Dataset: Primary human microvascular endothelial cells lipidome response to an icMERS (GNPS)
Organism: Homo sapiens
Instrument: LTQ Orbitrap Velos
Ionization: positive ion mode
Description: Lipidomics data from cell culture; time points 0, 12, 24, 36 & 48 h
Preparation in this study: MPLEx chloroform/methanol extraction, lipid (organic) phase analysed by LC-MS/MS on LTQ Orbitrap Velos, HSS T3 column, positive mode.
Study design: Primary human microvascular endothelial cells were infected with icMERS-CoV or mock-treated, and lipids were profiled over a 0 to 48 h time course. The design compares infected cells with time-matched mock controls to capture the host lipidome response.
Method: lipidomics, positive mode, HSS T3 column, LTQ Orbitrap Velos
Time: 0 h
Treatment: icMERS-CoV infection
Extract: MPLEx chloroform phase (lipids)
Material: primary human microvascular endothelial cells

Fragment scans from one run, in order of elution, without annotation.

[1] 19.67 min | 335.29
Ion m/z	I(rel)
317.2958	100
251.1530	9
151.0742	8
233.2055	8
223.2725	8
289.3276	7
149.1627	6
179.2142	6
137.1665	6
177.1394	6

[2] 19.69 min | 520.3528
Ion m/z	I(rel)
363.1714	100
419.2339	49
307.1088	11
475.2964	8

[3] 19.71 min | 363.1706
Ion m/z	I(rel)
251.0463	100
307.1088	95
363.1716	26

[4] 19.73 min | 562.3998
Ion m/z	I(rel)
553.8672	100
554.5228	28
544.5267	26
283.2809	25
545.4067	17
532.1744	12
476.4697	9
475.5338	7
517.5316	6
543.3934	6

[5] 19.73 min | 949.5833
Ion m/z	I(rel)
363.1712	100
307.1088	29
364.1743	22
419.2335	19
420.2377	6
251.0465	6
308.1121	5
309.2787	2

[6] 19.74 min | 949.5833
Ion m/z	I(rel)
475.2830	100
363.1974	54
419.2634	48
307.1297	12
251.0634	7
476.0497	3

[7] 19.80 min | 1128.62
Ion m/z	I(rel)
1065.8168	100
1110.9756	94
653.4676	72
1093.9138	69
990.1335	64
598.4727	59
1111.8785	56
634.6955	50
1064.2227	49
519.2465	47

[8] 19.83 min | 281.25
Ion m/z	I(rel)
263.2175	100
235.2517	42
207.1544	21
264.2046	20
245.2472	19
197.1308	13
246.1984	10
165.1666	10
137.0960	9
179.1857	9

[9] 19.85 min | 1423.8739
Ion m/z	I(rel)
949.8075	100
1423.8593	86
778.3626	46
911.9386	40
1364.4553	32
1105.6118	32
1379.7412	32
1221.2891	31
779.2659	29
1096.9670	27

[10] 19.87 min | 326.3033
Ion m/z	I(rel)
298.3098	100
326.3045	98
284.2943	4

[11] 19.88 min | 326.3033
Ion m/z	I(rel)
298.3311	100
308.3310	18
309.2942	17
291.2875	5
290.2060	4
228.2768	2

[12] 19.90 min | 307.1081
Ion m/z	I(rel)
251.0607	100
289.2572	22
288.2508	5
271.3185	3
249.2359	2
181.1923	2
223.2012	2
163.0958	2

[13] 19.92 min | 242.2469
Ion m/z	I(rel)
207.1877	100
224.2072	69
189.1728	49
210.2604	14
196.2047	12
214.0293	12
187.2140	9
170.1757	7
168.1958	6
173.1704	6

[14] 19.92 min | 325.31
Ion m/z	I(rel)
123.1165	100
109.1008	84
95.0850	64
137.1323	42
111.1165	42
151.1478	37
165.1636	33
97.1006	32
307.2626	26
163.1476	22

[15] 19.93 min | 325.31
Ion m/z	I(rel)
307.2723	100
298.3268	82
325.3143	55
289.2660	37
165.1620	19
123.0859	19
151.1234	13
109.1230	12
269.1994	10
193.1928	10

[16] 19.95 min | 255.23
Ion m/z	I(rel)
237.2157	100
195.1488	38
219.2279	31
199.2168	14
185.1281	9
171.1419	8
209.2054	4
157.1194	4
213.2658	4
143.1420	4

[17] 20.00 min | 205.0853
Ion m/z	I(rel)
149.1451	100
135.0812	40
187.2066	9
147.1632	2
200.1707	2

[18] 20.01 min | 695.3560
Ion m/z	I(rel)
686.6886	100
677.9007	19
678.5519	18
283.3061	8
664.9498	5
227.1474	5
639.2819	4
309.3457	4
637.5604	2
650.7338	2

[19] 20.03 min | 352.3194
Ion m/z	I(rel)
95.0851	100
335.2938	93
109.1009	76
123.1166	49
352.3241	42
317.2833	32
142.1587	30
239.1976	27
127.0724	23
135.1167	23

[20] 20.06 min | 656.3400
Ion m/z	I(rel)
639.4128	100
611.4816	15
638.7344	13
598.5344	3
544.4198	3
610.5169	3
600.3729	2
637.5516	2

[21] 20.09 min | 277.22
Ion m/z	I(rel)
259.2295	100
175.1356	60
203.1346	54
149.1402	31
151.1638	30
165.0980	29
221.2432	28
135.1628	26
193.1924	26
137.1082	22

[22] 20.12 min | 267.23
Ion m/z	I(rel)
267.2313	100
249.2211	54
137.1323	51
183.1377	44
123.1166	34
109.1009	33
95.0851	28
151.1478	23
179.1428	21
165.1271	20

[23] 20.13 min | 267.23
Ion m/z	I(rel)
249.2391	100
183.1863	18
221.2556	18
231.2256	12
165.1133	11
123.1078	11
151.1427	10
137.1098	10
109.1320	7
197.1731	7

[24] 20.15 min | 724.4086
Ion m/z	I(rel)
706.6361	100
707.6697	91
715.5680	59
689.6364	37
716.3923	35
661.5269	33
713.2742	28
694.4344	17
638.4271	16
664.7320	16

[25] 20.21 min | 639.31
Ion m/z	I(rel)
583.2484	100
527.1861	31
582.2451	21
639.3135	20
526.1832	13
369.1820	12
611.3257	10
394.0892	8
395.0913	6
393.0859	4

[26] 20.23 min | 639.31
Ion m/z	I(rel)
583.2734	100
582.4053	24
611.3402	18
527.2187	3

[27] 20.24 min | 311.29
Ion m/z	I(rel)
293.2466	100
275.2617	70
151.1553	56
191.1735	25
165.1316	25
123.1268	21
109.0808	17
137.1468	14
279.2973	13
179.1431	11

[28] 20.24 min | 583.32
Ion m/z	I(rel)
527.1853	100
526.1824	23
395.0910	21
394.0887	18
471.1226	17
338.0265	12
339.0278	11
337.0228	10
470.1200	9
393.0856	8

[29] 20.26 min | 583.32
Ion m/z	I(rel)
527.2283	100
565.3645	65
526.2334	25
341.3054	20
528.2751	4
566.4579	4
525.2700	3
219.2253	3
555.4393	2

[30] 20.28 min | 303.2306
Ion m/z	I(rel)
201.1306	100
285.2006	82
191.0965	29
219.1422	22
247.0187	20
149.1693	17
233.1682	15
177.1167	14
257.2291	13
205.2050	9

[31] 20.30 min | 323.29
Ion m/z	I(rel)
305.2774	100
265.3075	22
287.2427	18
123.0956	17
109.1062	9
165.1665	8
267.2027	6
151.0989	5
191.1895	5
211.2114	4

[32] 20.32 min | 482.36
Ion m/z	I(rel)
465.4125	100
104.1115	63
464.3966	35
437.3930	8
419.4649	8
447.3737	8
421.2873	8
341.4116	7
283.1158	7
422.3923	5

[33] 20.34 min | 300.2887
Ion m/z	I(rel)
300.2894	100
283.2627	88
282.2786	61
95.0849	12
239.2362	9
109.1009	7
123.1165	4
252.2681	4
97.1006	3
137.1324	2

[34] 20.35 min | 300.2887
Ion m/z	I(rel)
282.3090	100
283.2621	100

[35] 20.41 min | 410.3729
Ion m/z	I(rel)
392.3432	100
410.3786	62
393.3428	39
352.3409	29
369.1010	22
374.3694	10
350.3597	10
365.3987	7
354.2222	7
289.2697	5

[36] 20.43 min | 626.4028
Ion m/z	I(rel)
609.3209	100
341.1483	33
553.2972	16
607.8906	3
309.1297	3
285.2029	2

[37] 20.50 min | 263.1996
Ion m/z	I(rel)
263.2002	100
175.1115	14
135.0803	14
165.0909	11
149.0959	9
151.0752	9
123.1167	7
245.2262	7
97.1007	6
161.0960	6

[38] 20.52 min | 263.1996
Ion m/z	I(rel)
245.2252	100
175.1142	48
149.1047	26
135.0836	22
163.1388	21
123.0723	14
179.1613	12
151.1568	11
189.0913	11
165.1911	11

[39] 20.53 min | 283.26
Ion m/z	I(rel)
265.2721	100
247.2517	33
137.1328	11
95.1311	9
163.1794	8
155.1437	7
177.2165	7
151.1508	7
227.1516	6
111.1267	5

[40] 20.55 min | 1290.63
Ion m/z	I(rel)
1290.6398	100
1132.8284	51
654.4042	49
1246.6243	49
1254.9208	43
776.4838	41
1210.8701	38
1260.1232	35
1202.8342	34
1219.4460	33

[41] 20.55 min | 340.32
Ion m/z	I(rel)
340.3206	100
298.3099	72
312.3255	19
322.2831	3
284.2948	3
294.2874	2
109.1009	2
95.0852	2

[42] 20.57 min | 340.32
Ion m/z	I(rel)
298.3168	100
312.3337	80
322.3040	69
294.3052	20
323.2883	16
284.2923	10
267.1764	6
305.3409	5
281.3160	4
309.3511	3

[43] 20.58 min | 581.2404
Ion m/z	I(rel)
525.1799	100
581.2421	100
393.0861	43
337.0235	29
469.1175	22
526.1833	7
239.0469	6
147.1169	5
295.1093	3
394.0897	2

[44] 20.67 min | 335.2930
Ion m/z	I(rel)
319.3405	100
301.3159	33
318.3503	13
240.2278	5
226.2244	5
252.2530	4
280.2345	4
198.2414	4
254.2719	4
266.2479	3

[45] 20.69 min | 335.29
Ion m/z	I(rel)
317.2965	100
299.2260	11
165.1699	9
195.1844	8
251.2375	8
149.0781	8
179.1331	8
123.0985	8
301.2060	7
279.2715	7

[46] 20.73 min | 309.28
Ion m/z	I(rel)
291.2732	100
251.2713	30
273.2615	20
165.1527	17
109.1309	15
292.3602	10
179.1461	9
123.1393	9
137.1006	9
253.2504	9

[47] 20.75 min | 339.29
Ion m/z	I(rel)
321.2911	100
293.2975	35
283.2043	25
303.3016	11
137.1133	8
322.3217	6
195.1449	3
123.0941	3
279.2675	3
111.1473	3

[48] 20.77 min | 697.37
Ion m/z	I(rel)
639.3997	100
680.4577	41
679.4362	24
637.4170	19
688.5664	14
610.5544	11
340.0518	7
565.4662	5
653.4535	5
622.3362	5

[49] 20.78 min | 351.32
Ion m/z	I(rel)
333.3184	100
239.2226	58
295.2337	18
315.2830	14
151.1396	11
127.1359	11
293.3245	11
149.1639	9
191.2025	8
334.3206	7

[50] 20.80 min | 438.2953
Ion m/z	I(rel)
420.3055	100
284.3158	29
421.3118	12
266.2939	3
395.2177	3

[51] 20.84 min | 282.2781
Ion m/z	I(rel)
264.2050	100
252.2718	41
265.2487	33
236.2325	20
247.2690	11
246.2106	10
208.2433	8
180.2230	6
212.2101	5
184.2203	5

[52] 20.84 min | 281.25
Ion m/z	I(rel)
263.2536	100
235.2717	44
264.2475	24
245.2593	18
207.2221	18
197.1469	15
151.1598	13
165.1550	12
183.1923	12
246.2474	11

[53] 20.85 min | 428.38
Ion m/z	I(rel)
325.3282	100
372.2213	24
95.0846	22
385.2445	20
122.9891	19
253.9669	19
213.8591	19
191.0872	18
258.0533	18

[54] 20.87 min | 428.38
Ion m/z	I(rel)
411.2837	100
383.3165	62
410.2994	61
365.3587	51
341.0396	24
393.3493	21
325.3267	20
285.1728	14
347.3929	12
384.3199	11

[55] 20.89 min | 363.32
Ion m/z	I(rel)
345.3239	100
307.1175	20
123.1010	10
327.3045	9
151.1926	9
191.2067	8
303.2903	7
277.2504	6
235.2548	6
346.2843	6

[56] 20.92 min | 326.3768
Ion m/z	I(rel)
326.3773	100
298.3097	16
267.2675	2
266.2833	1

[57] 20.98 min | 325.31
Ion m/z	I(rel)
307.2517	100
289.2712	45
123.1135	31
165.1621	22
151.1413	20
109.0976	16
298.3275	15
137.1233	14
191.1838	10
193.1891	10

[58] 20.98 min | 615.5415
Ion m/z	I(rel)
615.5410	100
140.1432	17
503.4170	11
476.4057	10
502.4205	4
460.4118	4
364.2808	2
475.3984	1
348.2864	1
486.4277	1

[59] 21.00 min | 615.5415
Ion m/z	I(rel)
503.4580	100
476.4615	39
502.5149	20
460.4220	8
504.4090	6
606.8640	4
475.4907	4
140.0947	3
364.3044	3
598.4397	3

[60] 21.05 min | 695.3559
Ion m/z	I(rel)
686.6744	100
678.6068	18
677.8671	13
637.4924	5
227.1848	4
309.3805	4
284.2940	2
639.3723	2
171.1860	2

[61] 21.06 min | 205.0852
Ion m/z	I(rel)
149.0349	100
135.1275	32
187.1462	22
163.1707	20
121.1603	7
177.1866	5

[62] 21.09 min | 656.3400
Ion m/z	I(rel)
639.4170	100
638.6856	16
611.4495	16
269.2901	3
580.5547	3
637.3809	3
581.4570	3
255.2146	2
544.4941	2
593.4401	2

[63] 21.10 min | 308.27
Ion m/z	I(rel)
74.0775	100
243.8645	93
290.2370	90
291.2523	76
252.1098	51
140.1378	41
273.2136	27
156.1570	27
271.8944	27
300.0462	16

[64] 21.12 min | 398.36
Ion m/z	I(rel)
380.3134	100
398.3555	74
381.3624	59
299.1951	23
353.3058	21
363.3819	19
340.3915	15
338.3303	13
352.3279	10
362.4371	8

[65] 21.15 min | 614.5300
Ion m/z	I(rel)
502.4929	100
475.4477	33
501.7445	13
460.4548	11
503.4368	10
140.1130	5
599.5038	4
476.4033	3
363.2779	3
597.5310	3

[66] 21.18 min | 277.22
Ion m/z	I(rel)
259.2451	100
175.1337	61
203.1635	51
151.1327	27
177.1679	25
193.1965	24
165.1336	24
135.0860	21
137.0679	20
149.1300	19

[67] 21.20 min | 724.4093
Ion m/z	I(rel)
707.5467	100
706.5831	54
661.3049	54
715.8399	40
689.4698	26
638.4119	25
713.0616	21
364.3333	19
637.4866	17
664.4362	15

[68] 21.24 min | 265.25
Ion m/z	I(rel)
247.2119	100
177.1656	12
191.1893	10
123.0885	10
163.1512	10
109.1065	9
181.1702	6
111.1181	6
207.2288	5
247.8586	5

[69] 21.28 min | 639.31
Ion m/z	I(rel)
583.2490	100
369.1819	47
611.3254	40
527.1866	30
639.3156	28
582.2449	19
526.1830	12
433.1534	11
181.0257	8
377.0905	7

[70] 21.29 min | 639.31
Ion m/z	I(rel)
583.2513	100
611.3483	79
582.4141	24
369.1783	7
621.3393	4
527.2238	3
583.8630	3
433.1637	3
581.5203	2

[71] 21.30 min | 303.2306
Ion m/z	I(rel)
201.1497	100
285.2588	23
219.1276	14
191.1810	7
149.1257	7
233.1331	6
177.1464	5
173.1464	4
247.2658	3
257.2770	3

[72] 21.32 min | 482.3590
Ion m/z	I(rel)
104.0830	100
465.3599	74
464.3438	71
341.3784	19
421.2196	10
283.1591	8
437.3575	7
447.3772	7
463.4841	6
419.4119	6

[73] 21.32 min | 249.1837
Ion m/z	I(rel)
249.1845	100
135.0802	24
175.1114	19
151.0750	13
193.1219	12
149.0957	10
231.1739	9
109.1008	8
179.1064	6
163.1115	5

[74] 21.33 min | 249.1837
Ion m/z	I(rel)
231.2049	100
135.0302	36
175.1324	35
193.1449	31
165.1409	17
109.1070	14
149.0832	14
151.1926	13
123.1152	11
137.1096	9

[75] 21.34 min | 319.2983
Ion m/z	I(rel)
319.2984	100
95.0850	41
109.1008	38
123.1165	27
301.2881	22
137.1321	13
121.1007	13
135.1165	11
151.1476	10
149.1320	9

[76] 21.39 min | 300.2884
Ion m/z	I(rel)
300.2892	100
283.2626	91
282.2786	38
95.0851	12
109.1007	10
239.2365	10
123.1165	5
97.1005	5
282.3138	5
221.2257	2

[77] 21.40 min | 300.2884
Ion m/z	I(rel)
283.2527	100
282.2805	38

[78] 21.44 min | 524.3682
Ion m/z	I(rel)
506.4373	100
469.1719	85
184.0892	34
507.4097	5
239.0338	3

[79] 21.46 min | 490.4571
Ion m/z	I(rel)
351.3607	100
378.3652	52
481.6696	16
473.3274	15
472.3778	13
377.3935	12
434.2561	10
239.2214	5
266.3051	4
482.4406	2

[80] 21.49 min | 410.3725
Ion m/z	I(rel)
392.3547	100
352.3378	60
393.3680	28
368.9935	26
282.3024	12
374.3453	11
365.3513	11
354.3174	8
337.3276	7
350.4117	7

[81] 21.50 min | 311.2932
Ion m/z	I(rel)
293.2550	100
275.2953	46
279.2603	23
151.1668	21
165.1655	19
191.1733	17
123.1411	13
109.1191	11
121.0504	10
255.0507	9

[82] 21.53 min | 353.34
Ion m/z	I(rel)
336.3270	100
335.3548	35
151.1661	11
193.2266	11
109.1269	10
317.3291	10
123.1058	9
191.1698	7
137.1238	6
165.1457	6

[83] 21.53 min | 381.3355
Ion m/z	I(rel)
363.3249	100
109.1009	47
123.1166	31
149.0595	28
151.1478	28
345.3147	23
95.0851	17
191.1792	16
163.1479	15
137.1322	15

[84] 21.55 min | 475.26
Ion m/z	I(rel)
419.1976	100
363.1354	46
401.1871	40
345.1246	21
363.2738	13
307.0728	7
460.3759	3
289.0627	3
321.2761	3
457.2496	2

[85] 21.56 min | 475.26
Ion m/z	I(rel)
419.1985	100
363.2558	15
321.2860	4
457.3625	4
466.1980	3
460.4094	3
419.8775	3
401.3041	2

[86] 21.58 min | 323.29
Ion m/z	I(rel)
305.2906	100
287.2921	19
265.2402	17
123.1410	17
109.1283	10
191.2231	8
151.1575	7
165.1478	7
267.2522	6
177.2059	5

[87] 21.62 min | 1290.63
Ion m/z	I(rel)
1273.1544	100
936.8864	78
1227.8937	63
1246.9535	59
548.6919	57
437.4530	53
799.1365	50
1255.9698	49
1221.1272	45
1205.7255	41

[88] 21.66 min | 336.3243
Ion m/z	I(rel)
319.3066	100
224.1812	50
301.3114	32
318.3233	16
112.0713	11
240.2451	5
252.2634	5
212.1623	4
254.2732	3
226.2143	3

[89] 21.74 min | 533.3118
Ion m/z	I(rel)
524.9229	100
515.4364	22
497.3687	21
309.3213	15
421.3750	11
392.4746	8
516.4362	6
503.4027	4
474.4432	3
477.3993	3

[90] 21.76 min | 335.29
Ion m/z	I(rel)
317.3000	100
299.3149	17
179.1606	13
195.1671	9
109.0959	8
123.1339	8
137.1154	8
279.1848	8
151.1159	8
265.2484	7

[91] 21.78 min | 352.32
Ion m/z	I(rel)
335.2939	100
95.0851	31
109.1009	25
317.2834	22
123.1166	20
352.3221	16
137.1323	11
141.1272	10
307.2991	10
161.1322	9

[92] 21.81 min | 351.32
Ion m/z	I(rel)
335.3031	100
333.3336	52
239.2130	43
109.1337	12
334.4138	10
127.1113	8
293.3625	8
315.2608	8
151.1210	7
295.1929	6

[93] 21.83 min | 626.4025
Ion m/z	I(rel)
609.3754	100
341.2289	29
553.2911	15
614.6099	7
581.3156	6
308.1840	3
309.2517	3
615.7092	3
285.2209	2
339.2823	2

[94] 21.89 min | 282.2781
Ion m/z	I(rel)
265.2517	100
247.2657	46
264.2767	9
212.1978	4
226.2382	4
198.1091	4
149.1136	3
151.1636	3
236.2355	3
156.1922	2

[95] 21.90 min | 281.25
Ion m/z	I(rel)
263.2390	100
235.2358	47
264.2575	32
207.1608	20
245.2325	16
197.1658	13
151.1301	13
137.0885	13
183.0863	12
179.1642	11

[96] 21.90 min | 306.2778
Ion m/z	I(rel)
306.2783	100
127.1115	33
180.1744	22
152.1432	17
155.1427	16
288.2677	16
109.1009	16
166.1586	13
141.1271	12
138.1275	11

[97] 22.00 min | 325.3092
Ion m/z	I(rel)
123.1165	100
109.1008	95
95.0851	59
151.1478	51
137.1323	51
111.1164	46
97.1007	44
165.1633	33
149.1322	31
163.1476	27

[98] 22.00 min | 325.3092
Ion m/z	I(rel)
307.3006	100
289.3077	41
165.1611	21
151.1461	16
123.1080	16
109.1228	13
191.1997	11
193.2008	10
269.1684	8
137.1053	7

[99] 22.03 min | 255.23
Ion m/z	I(rel)
237.2609	100
219.2189	23
195.1476	17
171.1527	9
199.1446	7
185.1513	6
157.1670	5
143.0925	4
149.1320	3
213.1708	2

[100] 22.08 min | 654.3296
Ion m/z	I(rel)
581.2407	100
637.3057	36
525.1809	20
393.0880	11
350.3288	7
532.7442	6
198.0404	6
320.9037	6
174.1283	6
443.3059	6
